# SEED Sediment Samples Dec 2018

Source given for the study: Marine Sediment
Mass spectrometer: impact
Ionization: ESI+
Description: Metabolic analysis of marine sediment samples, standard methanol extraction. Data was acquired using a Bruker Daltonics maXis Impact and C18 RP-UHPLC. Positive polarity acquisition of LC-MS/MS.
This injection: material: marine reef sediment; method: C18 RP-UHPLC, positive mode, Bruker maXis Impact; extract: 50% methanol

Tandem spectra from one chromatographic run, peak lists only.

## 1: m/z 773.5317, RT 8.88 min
strong (>30%): 773.5316
weak (<5%): 226.9498

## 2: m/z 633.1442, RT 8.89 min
strong (>30%): 633.1433
medium (5-30%): 226.9500
weak (<5%): 158.9609 200.9480 294.8561 320.8637 329.2365 357.0663 429.3282 631.3936 631.4391

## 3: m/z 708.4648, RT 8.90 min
strong (>30%): 708.4619
medium (5-30%): 200.9477 337.3126
weak (<5%): 184.8882 226.9496 232.9072 307.2622 310.8351 338.3109 705.4354 705.4864 706.7886 706.9259

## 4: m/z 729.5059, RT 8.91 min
strong (>30%): 729.5054
weak (<5%): 128.9544 140.0705 200.9484 226.9488 252.8759 307.2590 308.2654 664.4236 665.4416 710.4300 710.7766 725.9400 727.4453 727.4929

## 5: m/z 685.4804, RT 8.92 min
strong (>30%): 685.4797
weak (<5%): 158.9615 216.9232 226.9512 683.4381

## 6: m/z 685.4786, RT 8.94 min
strong (>30%): 685.4825
medium (5-30%): 158.9626 200.9505 216.9204 226.9483 683.4397
weak (<5%): 307.2608 368.8915 670.3867

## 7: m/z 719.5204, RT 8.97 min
strong (>30%): 719.5204
weak (<5%): 174.9514 200.9493 226.9485 310.9277 686.4505 686.9539 695.4258 696.0919

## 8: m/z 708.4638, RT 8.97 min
strong (>30%): 708.4618
medium (5-30%): 158.9610 200.9498 242.8489 307.2633 310.8281 336.9310 676.4312
weak (<5%): 90.9753 174.9539 216.9192 706.4456

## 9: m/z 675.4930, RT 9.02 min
strong (>30%): 675.4935
medium (5-30%): 200.9499 336.9231
weak (<5%): 128.9541 158.9605 201.9530 208.8844 218.9177 226.9503 268.9397 310.9212 346.7797 404.9082 651.7187 672.4174 673.3640

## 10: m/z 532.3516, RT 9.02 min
strong (>30%): 530.3359 530.8362 532.3483
medium (5-30%): 82.9442 158.9619 190.9226 200.9504 226.8751 226.9479 242.8420

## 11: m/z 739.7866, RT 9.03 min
strong (>30%): 200.9497 739.7889
medium (5-30%): 158.9638 226.9475 264.9261 336.9253 640.0377 640.3607 640.7026 696.0933
weak (<5%): 128.9495 133.0840 216.9224 218.9174 641.0371 695.4355 695.7598 737.4865

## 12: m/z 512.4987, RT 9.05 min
strong (>30%): 256.2608 283.2596 512.4971
medium (5-30%): 184.8891 257.2627 274.2722 284.2656 311.2862 510.3390 510.8429
weak (<5%): 88.0747

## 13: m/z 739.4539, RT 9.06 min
strong (>30%): 200.9501 739.4543
medium (5-30%): 158.9612 216.9189 226.9512 336.9229 409.2800 413.2724 453.3099 497.3353 695.4266 695.7852 696.0950 696.4342 708.4658 737.4666 737.5165
weak (<5%): 332.8189 404.9096

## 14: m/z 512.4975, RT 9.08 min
strong (>30%): 256.2599 283.2594 512.4973
medium (5-30%): 228.2308 257.2628 284.2639 311.2902
weak (<5%): 88.0761 274.2657

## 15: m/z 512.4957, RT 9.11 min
strong (>30%): 256.2603 283.2596 512.4973
medium (5-30%): 228.2280 257.2628 274.2704 284.2652 311.2871

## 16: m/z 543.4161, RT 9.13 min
strong (>30%): 543.4160
medium (5-30%): 200.9489
weak (<5%): 64.9787 90.9770 158.9623 184.8880 216.9217 226.8727 226.9485 252.8717 256.2612 284.2875 294.8592 311.2921 540.5294

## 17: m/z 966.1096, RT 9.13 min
strong (>30%): 966.1072
medium (5-30%): 158.9613 226.9501 899.5627 900.0684
weak (<5%): 90.9750 200.9464 216.9165 307.2600 352.9077 362.9242 420.8956 488.8787 556.8577 624.8621 806.8199 816.9790 900.5798 901.0591 964.5867

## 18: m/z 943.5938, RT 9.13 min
strong (>30%): 943.5918
medium (5-30%): 226.9488
weak (<5%): 158.9606 200.9490 307.2599 308.2639 336.9269 342.8809 362.9266 472.9064 504.8423 794.4687 794.9855 795.4755 877.5562 878.0653 878.5644 879.0547 941.6545

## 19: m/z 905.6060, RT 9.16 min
strong (>30%): 905.6052
medium (5-30%): 158.9608 226.9487 362.9194 877.5526
weak (<5%): 90.9754 200.9491 294.9327 430.9058 498.8904 566.8804 834.0211 840.5355 878.0593 878.5491 901.5666 902.0712 903.5588

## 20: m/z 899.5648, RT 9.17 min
strong (>30%): 899.5663
medium (5-30%): 226.9477 750.4457 750.9489
weak (<5%): 90.9756 158.9626 200.9494 216.9299 227.1984 307.2524 352.9070 362.9214 420.8880 453.3137 488.8807 490.8557 556.8723 751.4415 833.5244 834.5367 862.5585 863.0471

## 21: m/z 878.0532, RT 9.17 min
strong (>30%): 878.0566
medium (5-30%): 200.9470 226.9485 336.9180 728.4277 728.9316
weak (<5%): 90.9765 158.9610 216.9227 264.9275 294.8585 307.2596 352.8848 378.9164 404.9113 472.8932 811.5128 840.5269 841.0272 876.5252

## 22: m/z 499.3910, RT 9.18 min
strong (>30%): 499.3901
medium (5-30%): 90.9757 158.9607 226.9478
weak (<5%): 184.8869 252.8700 497.3046

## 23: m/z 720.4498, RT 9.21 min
strong (>30%): 720.4534
medium (5-30%): 310.9221 718.7699
weak (<5%): 158.9656 174.9490 184.8860 200.9490 216.9232 226.9485 227.1992 242.9360 307.2579 310.8326 320.8596 378.9072 452.8311 683.9147 686.4409 686.9507 716.9458

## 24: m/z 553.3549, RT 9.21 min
strong (>30%): 550.6212 551.6245 553.3564
medium (5-30%): 158.9610 216.9206 226.9460
weak (<5%): 243.8421

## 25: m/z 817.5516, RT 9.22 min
strong (>30%): 817.5523
weak (<5%): 158.9589 200.9473 216.9211 226.9495 310.9228

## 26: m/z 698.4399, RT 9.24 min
strong (>30%): 698.4385
medium (5-30%): 226.9473
weak (<5%): 158.9607 200.9492 216.9161 226.8687 227.1962 294.8564 307.2539 362.8430 362.9219 662.4014 664.4352 664.9142 696.7599

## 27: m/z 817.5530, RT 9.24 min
strong (>30%): 817.5508
medium (5-30%): 226.9477
weak (<5%): 90.9770 158.9620 174.9505 200.9480 216.9165 320.8615 336.9222 342.8600 352.8946 446.8949 748.1122 752.4903 752.9991 789.5059 815.5204

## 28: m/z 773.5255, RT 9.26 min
strong (>30%): 773.5260
weak (<5%): 158.9613 200.9473 226.9479 362.9152

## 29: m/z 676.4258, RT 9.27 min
strong (>30%): 676.4246
medium (5-30%): 200.9488
weak (<5%): 227.1972 336.9210 404.9105 674.7435

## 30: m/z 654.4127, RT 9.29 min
strong (>30%): 654.4119
weak (<5%): 90.9753 158.9611 200.9471 227.1957 228.1987
